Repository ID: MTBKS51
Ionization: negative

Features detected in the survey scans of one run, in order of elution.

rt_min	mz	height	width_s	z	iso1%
14.87	160.840	2.2e1	6	-	-
14.87	125.929	1.5e1	10	-	-
14.87	411.251	8.4e0	5	-	-
14.88	153.872	1.3e1	7	-	-
14.88	178.853	6.1e0	4	-	-
14.89	889.716	1.0e1	3	-	-
14.90	164.836	1.3e1	6	-	-
14.91	697.522	2.0e1	5	-	-
14.91	162.838	1.8e1	5	-	-
14.91	523.357	7.1e0	6	-	-
14.92	437.334	1.4e1	5	-	-
14.93	197.812	3.0e1	7	-	-
14.93	216.817	1.3e1	5	-	-
14.93	318.742	1.4e1	3	-	-
14.94	263.163	5.1e1	10	-	-
14.94	670.506	2.3e1	8	-	-
14.94	182.854	1.4e1	6	-	-
14.94	101.936	1.3e1	5	-	-
14.96	901.682	3.0e1	9	-	-
14.97	174.829	4.6e1	10	-	-
14.97	195.816	2.6e1	4	-	-
14.97	197.809	2.2e1	8	-	-
14.97	199.807	1.9e1	8	-	-
14.98	114.937	2.4e1	10	-	-
14.98	888.692	2.2e1	5	-	-
14.98	160.843	1.9e1	5	-	-
14.98	192.831	1.5e1	6	-	-
14.98	433.329	1.0e1	5	-	-
14.98	572.436	1.8e1	7	-	-
14.98	164.839	9.8e0	4	-	-
14.99	180.861	2.0e1	6	-	-
14.99	699.506	1.9e1	4	-	-
14.99	941.733	6.7e0	3	-	-
15.00	492.111	2.5e1	4	-	-
15.00	118.928	1.5e1	5	-	-
15.00	161.869	1.3e1	4	-	-
15.01	683.510	3.9e1	6	-	-
15.01	127.873	1.4e1	4	-	-
15.02	125.925	2.4e1	5	-	-
15.02	102.930	2.1e1	4	-	-
15.02	114.931	1.7e1	5	-	-
15.03	482.337	1.1e1	5	-	-
15.04	195.809	2.2e1	3	-	-
15.04	714.517	1.2e1	7	-	-
15.04	406.271	3.1e1	7	-	-
15.04	118.901	1.7e1	14	-	-
15.04	700.489	1.1e1	4	-	-
15.05	308.747	1.7e1	4	-	-
15.05	310.747	1.2e1	6	-	-
15.06	711.499	2.3e1	4	-	-
15.06	144.919	2.3e1	5	-	-
15.06	125.931	2.2e1	7	-	-
15.06	160.842	2.2e1	4	-	-
15.07	162.841	2.6e1	10	-	-
15.07	902.678	2.5e1	6	-	-
15.07	113.928	1.8e1	5	-	-
15.07	199.802	1.3e1	6	-	-
15.07	118.923	1.1e1	8	-	-
15.08	669.504	3.4e1	5	-	-
15.08	159.872	1.2e1	5	-	-
15.09	200.853	3.7e1	6	-	-
15.09	713.181	2.5e1	9	-	-
15.09	184.859	1.4e1	3	-	-
15.10	699.504	1.9e1	5	-	-
15.10	495.110	1.1e1	4	-	-
15.11	118.898	1.4e1	10	-	-
15.11	182.859	1.2e1	4	-	-
15.13	485.280	5.1e1	13	-	-
15.13	683.511	3.9e1	3	-	-
15.13	713.169	1.9e1	4	-	-
15.14	451.329	3.5e1	7	-	-
15.14	308.755	2.2e1	5	-	-
15.15	406.264	3.2e1	6	-	-
15.15	125.926	2.1e1	7	-	-
15.16	263.163	5.3e1	8	-	-
15.16	216.854	2.9e1	4	-	-
15.16	711.489	2.5e1	5	-	-
15.16	159.868	7.1e0	5	-	-
15.16	726.559	6.1e0	6	-	-
15.17	144.924	2.6e1	11	-	-
15.17	310.748	2.5e1	3	-	-
15.17	481.325	2.3e1	5	-	-
15.17	201.858	2.1e1	2	-	-
15.17	977.689	1.2e1	4	-	-
15.17	495.105	1.2e1	4	-	-
15.18	888.703	3.3e1	7	-	-
15.18	208.823	2.9e1	10	-	-
15.19	153.871	1.0e1	4	-	-
15.20	114.936	2.7e1	8	-	-
15.20	136.872	2.5e1	3	-	-
15.20	308.750	2.4e1	5	-	-
15.21	439.255	2.5e1	3	-	-
15.21	318.749	9.7e0	4	-	-
15.22	396.257	4.7e1	6	-	-
15.22	164.836	1.5e1	4	-	-
15.22	642.420	1.4e1	8	-	-
15.23	902.677	4.3e1	4	-	-
15.23	396.267	3.9e1	6	-	-
15.25	201.853	1.7e1	5	-	-
15.26	272.785	1.4e1	3	-	-
15.26	657.462	9.1e0	4	-	-
15.26	168.838	4.7e1	11	-	-
15.26	195.812	2.4e1	5	-	-
15.27	174.830	3.4e1	6	-	-
15.27	325.178	2.8e1	8	-	-
15.28	101.934	3.0e1	5	-	-
15.28	113.926	2.8e1	6	-	-
15.28	162.838	2.5e1	4	-	-
15.28	310.745	1.5e1	3	-	-
15.29	684.514	3.2e1	12	-	-
15.29	114.932	2.7e1	8	-	-
15.30	669.502	3.6e1	13	-	-
15.30	845.632	1.1e1	4	-	-
15.31	451.333	3.8e1	9	-	-
15.31	101.930	3.1e1	7	-	-
15.31	917.683	1.4e1	5	-	-
15.31	162.842	2.7e1	5	-	-
15.31	264.169	1.8e1	4	-	-
15.33	299.253	2.0e1	6	-	-
15.34	293.174	3.6e1	4	-	-
15.34	197.808	3.0e1	5	-	-
15.34	496.116	2.1e1	6	-	-
15.35	457.320	5.0e1	5	-	-
15.35	102.933	1.1e1	4	-	-
15.36	902.688	5.1e1	6	-	-
15.36	465.337	3.8e1	4	-	-
15.36	195.808	2.8e1	6	-	-
15.36	144.922	1.7e1	4	-	-
15.37	669.517	3.2e1	7	-	-
15.37	897.699	1.5e1	3	-	-
15.37	714.523	1.4e1	5	-	-
15.37	493.097	1.2e1	4	-	-
15.38	425.278	2.8e1	3	-	-
15.39	367.229	2.8e1	7	-	-
15.39	573.429	1.6e1	4	-	-
15.40	670.504	2.2e1	3	-	-
15.41	926.228	1.8e1	6	-	-
15.41	118.904	1.1e1	4	-	-
15.42	698.491	2.3e1	8	-	-
15.42	888.698	5.0e1	6	-	-
15.42	208.827	3.4e1	4	-	-
15.42	114.936	2.6e1	6	-	-
15.42	144.923	2.2e1	13	-	-
15.43	136.892	5.2e1	6	-	-
15.43	293.179	3.7e1	9	-	-
15.43	118.925	3.6e1	8	-	-
15.43	667.513	2.8e1	3	-	-
15.43	713.166	2.1e1	3	-	-
15.44	395.255	4.5e1	9	-	-
15.44	325.183	3.0e1	20	-	-
15.44	162.841	2.8e1	5	-	-
15.44	153.871	9.5e0	7	-	-
15.45	184.866	1.5e1	4	-	-
15.45	169.878	8.4e0	3	-	-
15.46	899.696	1.2e1	4	-	-
15.46	573.409	1.2e1	4	-	-
15.47	197.810	3.7e1	10	-	-
15.47	308.740	3.0e1	4	-	-
15.47	437.343	2.4e1	4	-	-
15.47	496.105	2.1e1	14	-	-
15.47	493.099	1.6e1	5	-	-
15.47	236.817	1.5e1	5	-	-
15.47	637.132	1.4e1	3	-	-
15.48	160.843	3.8e1	14	-	-
15.48	113.923	2.5e1	11	-	-
15.48	241.797	1.3e1	9	-	-
15.49	713.179	2.9e1	4	-	-
15.49	114.931	2.4e1	4	-	-
15.49	234.819	2.1e1	6	-	-
15.49	219.841	2.0e1	10	-	-
15.50	174.827	3.0e1	5	-	-
15.50	407.270	1.9e1	4	-	-
15.50	513.389	1.0e1	7	-	-
15.51	925.236	2.5e1	12	-	-
15.51	199.798	1.7e1	4	-	-
15.51	553.369	7.1e0	4	-	-
15.52	628.447	4.7e1	13	-	-
15.52	495.327	3.0e1	4	-	-
15.53	452.331	2.2e1	8	-	-
15.53	888.683	5.0e1	7	-	-
15.53	406.273	3.9e1	14	-	-
15.53	395.266	3.0e1	3	-	-
15.53	889.673	2.6e1	5	-	-
15.53	118.927	1.7e1	6	-	-
15.53	283.784	1.2e1	5	-	-
15.54	669.491	3.6e1	7	-	-
15.54	1119.841	1.6e1	7	-	-
15.55	451.335	5.1e1	6	-	-
15.55	917.666	2.0e1	9	-	-
15.55	541.426	1.0e1	3	-	-
15.56	114.935	3.7e1	8	-	-
15.56	929.705	1.4e1	5	-	-
15.56	197.855	1.3e1	5	-	-
15.56	102.935	1.2e1	5	-	-
15.57	136.890	3.6e1	7	-	-
15.57	709.542	1.5e1	4	-	-
15.58	113.927	2.1e1	7	-	-
15.58	698.494	2.0e1	3	-	-
15.58	1064.776	1.3e1	3	-	-
15.58	713.177	2.8e1	4	-	-
